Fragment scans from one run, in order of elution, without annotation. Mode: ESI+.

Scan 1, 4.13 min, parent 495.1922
Vs over 70% at m/z 439.149.
M 10 to 30% at m/z 369.203.
W up to 10% at m/z 195.026,313.154,383.094,440.116.

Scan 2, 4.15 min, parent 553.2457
Vs over 70% at m/z 495.158.
M 10 to 30% at m/z 535.148.
W up to 10% at m/z 423.193,465.197,479.269,481.845,492.496,493.197,517.210,544.796.

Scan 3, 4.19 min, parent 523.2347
Vs over 70% at m/z 465.201.
S 30 to 70% at m/z 523.236.
M 10 to 30% at m/z 463.225,505.156.
W up to 10% at m/z 395.371,471.049,477.038,504.373,506.256,517.175.

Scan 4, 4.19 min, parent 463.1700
Vs over 70% at m/z 407.104.
M 10 to 30% at m/z 275.009,351.041,463.167.
W up to 10% at m/z 147.118,177.031.

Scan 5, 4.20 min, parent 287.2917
Vs over 70% at m/z 147.080.
M 10 to 30% at m/z 104.095,269.115.
W up to 10% at m/z 128.117,148.131,227.157,231.156,241.207,245.175,259.175.

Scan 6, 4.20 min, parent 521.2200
Vs over 70% at m/z 91.877,95.085,109.101,123.004,240.778,409.176,443.167,500.901.
S 30 to 70% at m/z 194.227,397.774.

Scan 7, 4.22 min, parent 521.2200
Vs over 70% at m/z 503.290.
S 30 to 70% at m/z 444.332,461.144,463.256,504.356.
M 10 to 30% at m/z 465.314,477.026,485.303,502.600,515.140.

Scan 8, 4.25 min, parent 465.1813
Vs over 70% at m/z 433.105.
S 30 to 70% at m/z 387.152,409.122.
W up to 10% at m/z 331.116,369.176,377.044,407.021,408.303.

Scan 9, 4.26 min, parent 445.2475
Vs over 70% at m/z 427.288,428.403,429.163.
S 30 to 70% at m/z 384.990.
M 10 to 30% at m/z 182.987,281.959,357.206,387.026,409.220,410.159.

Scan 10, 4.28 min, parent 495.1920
Vs over 70% at m/z 439.099.
M 10 to 30% at m/z 369.180.
W up to 10% at m/z 195.030,313.086,383.049,439.755.

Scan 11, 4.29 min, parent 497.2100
Vs over 70% at m/z 245.095.
S 30 to 70% at m/z 197.058,301.157,401.211.
M 10 to 30% at m/z 97.005,189.032,241.064,419.221,447.172.
W up to 10% at m/z 440.133.

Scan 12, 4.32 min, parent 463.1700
Vs over 70% at m/z 407.104.
M 10 to 30% at m/z 351.041,463.167.
W up to 10% at m/z 275.009.

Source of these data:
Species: Homo sapiens
Mass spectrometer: LTQ Velos ETD
Run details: method: LC-MS/MS lipidomics, positive mode; clinical group: reference population, no known metabolic disease; material: cerebrospinal fluid
Dataset: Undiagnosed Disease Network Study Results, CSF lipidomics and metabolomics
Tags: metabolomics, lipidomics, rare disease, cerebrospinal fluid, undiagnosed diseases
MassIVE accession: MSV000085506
